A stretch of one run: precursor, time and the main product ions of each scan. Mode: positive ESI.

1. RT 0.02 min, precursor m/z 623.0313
623.031(999),558.015(264),541.004(92),540.004(752),478.978(44),477.985(292),475.988(167),455.982(133),415.965(100),413.973(87),393.963(184),351.951(61),331.944(92),289.931(53)

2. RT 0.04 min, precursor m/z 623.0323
623.032(999),558.017(280),541.007(107),540.003(847),478.984(42),477.985(321),475.989(189),457.981(47),455.981(145),415.965(97),413.969(105),393.962(161),351.950(66),331.944(75)

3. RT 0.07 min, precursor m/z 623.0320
623.032(999),558.015(258),541.007(78),540.003(703),477.985(268),475.988(165),455.983(132),415.967(80),413.967(117),393.961(134),351.953(43),331.943(68),291.924(47),289.931(40)

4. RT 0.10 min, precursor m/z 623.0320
623.032(999),558.015(210),541.007(78),540.003(858),477.985(310),475.990(200),457.981(56),455.983(155),415.966(98),413.969(103),393.962(223),351.950(69),331.943(87),289.929(53)

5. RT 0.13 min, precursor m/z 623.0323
623.031(999),558.013(267),541.004(107),540.003(833),477.985(310),475.990(163),457.978(55),455.981(197),415.967(90),413.970(109),393.963(178),351.949(68),331.942(77),289.932(59)

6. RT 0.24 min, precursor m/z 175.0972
175.095(60),173.114(74),130.071(225),118.059(60),116.042(105),115.047(221),97.035(271),84.049(75),73.029(64),71.014(64),70.031(999)

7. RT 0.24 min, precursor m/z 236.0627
236.064(146),234.154(999),203.129(165),202.124(813),177.043(237),162.020(845),150.988(131),148.985(244),143.046(185),115.046(110),104.077(154),101.029(253),100.082(319),87.014(147)

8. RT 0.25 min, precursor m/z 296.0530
296.052(97),237.054(44),236.977(120),236.134(49),230.126(58),223.137(163),172.112(43),170.097(82),161.972(260),148.035(41),124.024(43),117.977(78),104.078(999),86.065(201)

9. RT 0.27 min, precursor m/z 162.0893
162.089(980),160.073(19),144.080(26),104.014(21),103.066(58),103.009(680),102.062(999),95.019(25),85.998(34),85.021(21),84.996(432),84.015(22),58.029(19)

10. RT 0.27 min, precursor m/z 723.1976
384.073(10),383.071(103),382.075(162),381.071(999),296.053(26),261.912(21),248.880(10),222.971(21)

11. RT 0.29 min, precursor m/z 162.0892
162.089(999),106.011(17),105.018(22),104.012(24),103.067(44),103.009(698),102.062(772),98.027(16),84.996(555),84.968(14),84.013(58),83.018(26),69.003(15),58.032(27)

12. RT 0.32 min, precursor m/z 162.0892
162.089(999),121.024(15),117.027(15),104.013(33),103.064(30),103.009(667),102.062(852),98.029(33),86.029(19),86.001(16),84.996(436),84.012(34),70.032(24),60.044(30)

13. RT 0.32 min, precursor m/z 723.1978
383.071(106),382.074(164),381.070(999)

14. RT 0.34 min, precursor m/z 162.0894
162.089(999),130.036(65),120.053(149),117.030(51),116.043(40),114.064(53),103.064(40),103.009(608),102.062(737),100.046(63),98.031(99),84.997(370),84.013(135),58.031(65)

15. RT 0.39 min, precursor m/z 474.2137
389.050(18),269.093(20),268.090(83),214.127(23),201.106(11),172.110(16),137.037(19),136.036(263),133.080(87),132.076(999),129.075(11),125.019(12),87.068(40),86.065(567)

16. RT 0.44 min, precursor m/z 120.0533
120.054(208),118.037(97),106.019(21),105.016(341),104.028(128),103.025(999),102.016(77),96.022(21),95.019(173),92.028(31),91.023(339),78.009(34),77.005(491),65.003(29)

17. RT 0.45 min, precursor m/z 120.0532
120.053(230),118.037(105),117.030(23),106.019(39),105.015(419),104.028(145),103.024(999),102.017(82),95.019(259),93.038(43),92.026(91),91.023(464),78.010(73),77.006(509)

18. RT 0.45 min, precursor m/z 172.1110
172.111(999),115.049(14),114.062(12),113.031(17),101.086(39),100.082(611),97.035(21),96.038(7),95.020(18),93.962(9),85.033(19),84.049(13),67.020(7),58.032(8)

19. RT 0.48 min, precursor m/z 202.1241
202.124(536),187.003(41),172.111(58),158.094(412),143.044(35),140.046(34),102.062(46),102.025(72),101.086(40),100.082(999),98.066(206),86.064(61),84.996(61),84.012(36)

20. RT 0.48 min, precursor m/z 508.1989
362.086(123),345.058(60),262.064(49),246.046(44),217.029(52),189.031(45),167.067(108),166.064(902),149.036(50),137.020(40),131.023(34),121.057(108),120.053(999),103.025(34)

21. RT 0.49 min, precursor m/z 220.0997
205.016(666),187.005(961),162.089(999),161.023(104),158.037(94),132.018(91),131.994(181),124.048(230),120.053(174),103.009(204),99.014(586),97.994(125),90.023(99),84.997(151)

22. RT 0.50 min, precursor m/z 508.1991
362.087(118),345.059(49),262.064(46),246.044(46),217.029(50),189.031(31),167.067(103),166.064(872),149.035(52),137.021(31),131.023(36),121.056(99),120.053(999),103.024(32)

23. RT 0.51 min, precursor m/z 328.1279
310.116(75),292.104(134),264.108(208),246.096(61),178.065(34),166.064(333),162.068(40),161.045(40),144.056(35),132.055(145),131.023(52),121.056(51),120.053(999),103.025(55)

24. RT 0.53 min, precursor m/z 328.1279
310.116(83),292.105(166),264.108(242),246.096(68),178.064(39),166.064(369),162.068(39),161.046(52),143.033(35),132.055(176),131.023(51),121.057(52),120.053(999),103.025(64)

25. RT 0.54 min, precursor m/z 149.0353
121.037(38),106.022(34),105.015(238),104.029(111),103.025(999),102.019(34),95.018(187),93.038(65),91.023(123),84.997(37),84.049(41),84.013(401),79.022(163),77.006(404)

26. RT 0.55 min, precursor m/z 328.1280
310.117(96),292.105(180),264.108(282),246.096(85),178.064(46),166.064(382),162.068(53),161.045(67),143.033(46),132.055(220),131.023(53),121.057(61),120.053(999),103.025(57)

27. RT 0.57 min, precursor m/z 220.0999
205.017(387),187.004(999),184.076(82),162.089(139),161.022(235),142.061(74),132.018(84),130.039(72),124.049(339),120.053(198),97.993(186),95.019(72),90.024(143),86.064(88)

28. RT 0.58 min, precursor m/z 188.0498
170.038(117),162.032(571),146.036(329),144.056(301),144.020(299),143.048(763),142.040(276),118.037(999),117.030(166),116.024(171),115.026(365),91.023(209),89.007(70),86.065(96)

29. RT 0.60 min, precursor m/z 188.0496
170.038(98),162.032(495),146.035(302),144.055(249),144.020(292),143.048(635),142.040(251),119.041(65),118.037(999),117.030(162),116.023(196),115.026(343),91.023(212),86.065(105)

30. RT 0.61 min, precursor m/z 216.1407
216.141(999),198.057(27),184.112(37),172.110(45),144.113(295),127.048(159),125.031(29),124.048(27),116.042(84),112.084(35),95.019(72),86.065(34),85.033(166),70.031(59)

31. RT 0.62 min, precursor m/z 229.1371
229.137(91),173.059(97),172.112(139),127.006(298),121.058(125),120.054(75),116.043(814),113.032(76),102.061(86),86.065(487),84.996(703),84.049(83),84.013(73),70.031(999)

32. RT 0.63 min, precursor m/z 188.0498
170.037(116),162.032(514),146.035(243),144.055(204),144.020(250),143.048(619),142.040(217),119.040(71),118.037(999),117.030(139),116.022(205),115.026(357),91.023(204),86.065(92)

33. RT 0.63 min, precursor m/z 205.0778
188.050(151),170.037(181),159.068(148),158.094(85),146.035(999),144.056(402),143.048(410),142.040(209),132.054(277),130.039(139),119.041(69),118.037(976),117.031(120),115.026(177)

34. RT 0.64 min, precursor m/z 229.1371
229.139(103),173.058(86),172.111(107),144.078(83),138.960(80),127.006(334),116.043(999),113.033(129),102.062(107),99.050(110),86.065(719),84.997(869),84.012(104),70.031(990)

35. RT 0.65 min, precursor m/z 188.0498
170.037(99),162.032(505),155.037(61),146.036(246),144.055(229),144.019(266),143.048(673),142.040(218),118.037(999),117.030(191),116.022(221),115.026(387),91.023(215),86.065(115)

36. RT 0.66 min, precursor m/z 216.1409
216.141(999),198.056(89),172.110(45),170.059(33),144.114(300),137.034(35),127.049(133),124.050(64),116.042(69),112.084(54),97.035(35),95.019(47),85.033(99),70.031(51)

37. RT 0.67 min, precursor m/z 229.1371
229.136(73),158.130(64),144.076(63),138.960(61),135.043(66),127.005(240),116.043(681),113.032(118),86.064(499),84.996(724),72.046(128),71.034(63),70.031(999),69.035(72)

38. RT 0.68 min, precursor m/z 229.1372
229.136(82),172.111(66),144.078(64),127.006(225),116.043(843),113.031(66),109.010(51),95.020(53),86.065(539),84.996(784),84.012(57),72.047(137),71.035(54),70.031(999)

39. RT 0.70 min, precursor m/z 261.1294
242.133(88),198.092(126),197.108(260),170.975(78),144.055(92),132.076(465),130.023(128),129.041(68),120.054(77),102.024(155),86.065(899),84.996(68),84.013(999),83.029(72)

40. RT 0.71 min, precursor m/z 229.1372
229.136(96),173.060(46),172.111(85),144.078(78),127.007(170),126.002(40),117.046(38),116.043(964),113.030(94),86.065(586),84.996(662),84.048(58),72.047(117),70.031(999)

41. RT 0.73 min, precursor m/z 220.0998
205.016(205),204.032(54),188.008(101),187.004(999),159.007(44),131.009(93),124.049(67),120.054(100),119.046(29),112.084(28),103.995(29),103.024(35),97.994(32),90.024(30)

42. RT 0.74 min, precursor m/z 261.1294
198.091(122),197.109(270),170.974(73),170.094(77),159.068(121),146.036(109),144.055(70),142.024(70),132.076(452),130.024(109),124.973(73),102.025(168),86.065(688),84.012(999)

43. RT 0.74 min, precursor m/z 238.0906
192.082(328),178.056(35),135.055(51),133.057(96),132.055(999),130.039(152),121.056(40),120.053(337),119.045(58),117.030(102),115.026(40),105.040(245),103.025(98),91.024(33)

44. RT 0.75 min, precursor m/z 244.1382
244.137(172),242.123(95),185.059(88),178.064(113),165.032(108),156.115(117),144.114(201),144.078(79),141.077(94),137.034(445),125.020(312),86.064(160),84.997(999),84.013(72)

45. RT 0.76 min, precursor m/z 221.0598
205.017(226),204.032(81),188.007(72),187.004(999),186.070(30),185.061(17),176.085(16),159.007(35),158.073(28),131.009(75),120.053(109),119.045(18),108.039(15),103.024(24)

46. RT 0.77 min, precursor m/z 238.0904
193.086(38),192.081(297),178.053(63),135.056(54),133.058(74),132.054(999),130.039(139),120.053(192),119.044(67),117.029(123),115.027(55),105.041(221),103.025(96),91.024(48)

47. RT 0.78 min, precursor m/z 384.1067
340.251(28),301.105(37),281.172(60),253.060(114),252.057(999),234.045(140),206.048(90),192.031(150),188.038(138),178.051(37),162.054(223),136.036(144),127.008(31),120.053(58)

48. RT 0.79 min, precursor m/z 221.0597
206.020(16),205.016(231),204.033(70),188.007(73),187.004(999),186.068(31),185.061(23),176.085(21),159.007(32),158.073(21),131.009(70),120.053(75),119.045(22),108.038(18)

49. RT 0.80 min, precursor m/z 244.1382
244.138(206),228.045(58),185.060(97),172.110(46),144.114(169),144.077(107),137.034(72),125.019(202),100.994(47),86.065(62),85.032(45),84.997(999),84.014(46),83.017(77)

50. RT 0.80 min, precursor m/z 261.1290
198.092(237),197.110(165),188.050(213),170.096(128),159.067(147),146.037(195),144.056(285),132.076(358),130.024(218),129.074(113),102.025(184),86.064(850),84.012(999),70.031(205)

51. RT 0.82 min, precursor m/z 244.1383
244.137(159),228.044(85),185.060(129),144.114(193),144.079(101),137.035(58),126.001(48),125.020(149),111.016(50),86.065(77),86.000(54),84.997(999),84.012(57),83.017(93)

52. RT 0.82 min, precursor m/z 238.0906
192.082(265),178.051(50),135.055(57),133.057(76),132.055(999),130.039(123),120.053(177),119.046(68),117.029(145),115.027(48),106.043(30),105.041(242),103.025(60),91.024(41)

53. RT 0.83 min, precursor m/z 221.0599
205.016(229),204.032(64),188.007(73),187.004(999),186.068(96),185.062(67),159.008(36),158.072(31),131.009(68),120.053(195),119.046(26),108.039(61),107.031(33),103.024(39)

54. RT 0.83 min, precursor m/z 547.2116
286.052(16),206.081(28),205.078(217),189.054(129),188.050(999),170.037(12),159.068(30),147.039(15),146.036(128),144.056(30),132.054(14)

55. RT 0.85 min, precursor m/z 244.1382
244.139(94),228.046(69),185.059(131),182.133(76),179.037(40),144.113(210),144.077(86),141.022(41),137.035(49),125.019(137),85.033(41),84.996(999),84.049(43),83.016(56)

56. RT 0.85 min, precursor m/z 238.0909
193.087(30),192.081(281),178.052(71),135.055(55),133.058(81),132.055(999),130.039(180),120.053(162),119.045(57),117.030(91),115.026(52),105.041(215),103.025(57),91.023(31)

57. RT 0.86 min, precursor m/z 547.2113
365.094(11),206.081(30),205.078(195),190.057(10),189.053(131),188.050(999),170.039(14),159.068(27),147.039(12),146.035(114),144.055(25),132.056(11),118.037(17)

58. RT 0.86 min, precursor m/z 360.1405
314.177(122),255.101(377),237.090(197),188.050(999),172.111(323),163.038(115),146.035(384),145.023(410),127.008(617),109.000(154),96.998(202),86.065(240),84.997(477),70.030(109)

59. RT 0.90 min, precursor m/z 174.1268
174.126(999),172.111(334),139.063(27),130.039(49),127.004(23),118.041(17),115.048(59),113.030(20),101.085(57),100.082(210),97.035(32),91.024(22),84.049(18),70.032(35)

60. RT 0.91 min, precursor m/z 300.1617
298.188(21),256.169(124),198.094(22),197.090(180),185.078(32),143.002(20),137.038(42),136.036(723),129.002(36),128.008(36),127.006(999),116.043(20),99.992(26),86.065(20)

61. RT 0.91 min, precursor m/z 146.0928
144.055(466),143.049(316),129.022(62),127.027(83),119.040(116),118.037(564),117.030(689),116.029(147),115.026(277),91.023(999),90.017(77),89.008(155),86.065(191),84.012(261)

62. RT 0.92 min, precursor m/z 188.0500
170.038(104),162.032(257),155.036(45),146.036(291),144.055(257),144.020(153),143.048(655),142.040(214),119.041(67),118.037(999),117.030(177),116.024(117),115.026(389),91.023(221)

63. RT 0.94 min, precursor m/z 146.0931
144.055(471),143.047(349),142.039(53),128.025(91),127.025(55),118.037(724),117.030(706),116.029(127),115.025(302),92.026(70),91.023(999),89.008(84),86.065(161),84.012(347)

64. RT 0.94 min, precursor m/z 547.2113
206.080(28),205.078(209),190.055(13),189.054(137),188.050(999),170.039(13),159.068(41),146.036(125),144.057(31)

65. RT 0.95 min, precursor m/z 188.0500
170.037(106),162.032(251),155.037(48),146.036(290),144.055(225),144.020(152),143.048(701),142.040(235),119.041(64),118.037(999),117.030(166),116.024(114),115.026(384),91.023(214)

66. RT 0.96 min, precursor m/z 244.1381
244.138(74),185.059(136),144.115(20),144.077(95),129.051(29),125.020(104),101.029(22),98.004(18),86.065(18),86.001(32),85.032(21),84.997(999),84.048(41),83.017(76)

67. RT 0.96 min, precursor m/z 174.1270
174.127(999),172.111(347),139.061(49),127.006(23),116.040(17),115.047(77),103.024(19),100.082(239),99.990(17),97.035(60),91.023(53),84.927(16),83.016(17),70.031(76)

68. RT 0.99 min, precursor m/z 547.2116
206.081(37),205.078(227),190.056(17),189.053(129),188.050(999),170.038(14),159.068(35),147.039(10),146.035(123),144.055(33),132.055(20)

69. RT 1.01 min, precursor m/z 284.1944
284.195(249),267.166(38),226.145(92),225.142(999),206.062(40),198.149(99),197.145(979),155.094(181),138.103(97),127.096(57),112.048(264),100.082(54),99.015(41),86.066(65)

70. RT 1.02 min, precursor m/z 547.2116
206.081(32),205.078(197),190.055(11),189.053(119),188.050(999),170.038(10),159.069(39),147.038(14),146.036(117),144.055(30),132.054(15),118.038(14),86.065(12)

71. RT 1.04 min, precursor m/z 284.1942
284.194(267),267.165(47),226.146(98),225.142(970),224.157(51),198.147(101),197.145(999),155.095(178),138.103(66),127.097(64),112.048(261),100.081(49),98.030(41),86.065(63)

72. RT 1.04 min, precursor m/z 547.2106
365.097(21),286.051(16),206.080(30),205.078(210),189.053(115),188.050(999),186.082(13),170.037(14),159.068(28),147.040(19),146.036(123),144.056(27),132.054(23),129.076(20)

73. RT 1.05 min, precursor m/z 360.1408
314.176(243),255.101(693),237.088(373),188.050(243),172.111(253),163.036(139),158.072(160),145.023(637),136.035(538),129.075(181),127.007(999),109.000(211),84.996(672),70.031(221)

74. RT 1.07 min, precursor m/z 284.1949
284.194(227),267.167(55),226.146(121),225.142(944),224.157(52),198.148(108),197.145(999),196.161(57),155.094(179),138.102(85),127.097(50),112.047(232),100.082(43),86.065(60)

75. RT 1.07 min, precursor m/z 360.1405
314.176(392),255.100(388),245.094(122),237.091(282),172.111(286),163.037(135),145.024(495),136.036(605),127.008(999),110.043(124),99.014(120),96.998(219),86.066(197),84.997(598)

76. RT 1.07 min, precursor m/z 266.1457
207.069(390),190.040(212),189.056(330),179.070(219),162.043(842),161.058(520),151.037(711),148.025(107),136.036(790),135.040(122),123.039(294),121.057(197),120.054(999),103.024(141)

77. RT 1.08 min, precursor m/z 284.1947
284.195(234),226.146(93),225.142(922),198.148(106),197.145(999),196.162(41),155.094(214),138.102(87),127.096(50),112.047(304),100.083(42),99.014(48),86.064(74),71.015(41)

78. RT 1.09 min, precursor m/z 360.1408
314.178(235),255.100(494),237.089(269),172.111(344),163.036(247),145.024(646),136.036(945),128.042(193),127.009(999),96.998(395),86.065(367),84.997(755),84.048(191),70.032(192)

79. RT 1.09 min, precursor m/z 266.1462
207.068(480),190.040(209),189.058(310),179.071(239),163.044(119),162.043(999),161.059(646),151.038(769),148.026(167),136.036(738),135.041(128),134.045(183),123.039(334),120.054(612)

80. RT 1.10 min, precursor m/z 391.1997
373.190(80),355.176(347),309.168(176),308.156(82),307.154(366),231.123(158),230.121(999),229.138(84),216.104(125),212.108(189),164.085(118),129.039(80),116.043(132),86.064(94)

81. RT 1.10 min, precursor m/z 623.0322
623.032(999),558.016(227),541.005(87),540.004(784),477.984(321),475.989(158),455.982(150),415.965(111),413.970(113),395.958(46),393.962(186),351.949(81),331.943(62),289.933(54)

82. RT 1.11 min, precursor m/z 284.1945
284.195(245),267.166(50),226.145(99),225.142(943),198.148(106),197.145(999),196.161(53),155.095(177),138.103(95),127.095(52),112.048(259),100.082(48),99.014(48),86.064(80)

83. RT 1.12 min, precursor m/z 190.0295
190.029(17),163.035(71),162.032(999),146.033(13),145.022(32),144.055(16),144.019(559),143.048(37),134.035(14),118.037(46),117.026(21),116.022(286),115.027(16),89.008(72)

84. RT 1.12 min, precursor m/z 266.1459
207.068(586),190.039(290),189.056(295),179.071(291),163.073(97),162.044(999),161.059(764),151.037(877),148.026(151),136.036(639),135.039(106),134.045(217),123.039(541),120.053(548)

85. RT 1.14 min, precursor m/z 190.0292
190.029(20),164.037(12),163.035(67),162.032(999),145.022(38),144.019(554),143.048(18),134.035(17),129.017(14),118.037(27),117.025(28),117.006(11),116.022(346),89.007(112)

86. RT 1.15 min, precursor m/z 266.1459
207.068(429),190.041(283),189.056(332),179.071(277),162.043(999),161.059(546),151.038(529),148.025(122),136.037(592),135.040(101),134.044(125),123.039(360),120.053(406),108.028(89)

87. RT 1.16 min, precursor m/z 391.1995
355.177(315),309.169(161),307.153(385),231.124(105),230.121(999),216.104(112),212.109(133),194.097(66),168.079(73),164.084(170),150.068(70),132.077(78),116.043(152),86.065(74)

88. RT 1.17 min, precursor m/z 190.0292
190.030(18),163.036(73),162.032(999),145.023(39),144.020(563),134.034(12),118.038(16),117.025(17),116.022(294),115.025(12),90.010(10),89.007(94)

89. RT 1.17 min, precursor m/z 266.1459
207.068(541),190.041(306),189.056(344),179.070(204),162.043(876),161.059(821),151.037(999),148.027(145),145.003(158),136.036(869),135.040(158),134.046(174),123.038(463),120.053(634)

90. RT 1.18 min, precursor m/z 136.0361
136.036(464),120.008(65),119.008(999),91.993(174),91.022(69)

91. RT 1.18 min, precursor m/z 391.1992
355.175(253),309.169(118),307.152(292),248.134(71),231.125(104),230.121(999),216.104(89),212.109(135),194.098(66),164.084(173),150.066(80),116.042(70),102.026(73),86.065(97)

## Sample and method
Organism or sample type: Clitocybe sclerotoidea
Mass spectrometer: impact HD
Setting: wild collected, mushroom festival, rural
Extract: methanol
Material: mushroom fruiting body tissue
Dataset: Mount Pisgah Mushrooms 2019 Samples
Keywords: Mushrooms, Mount Pisgah
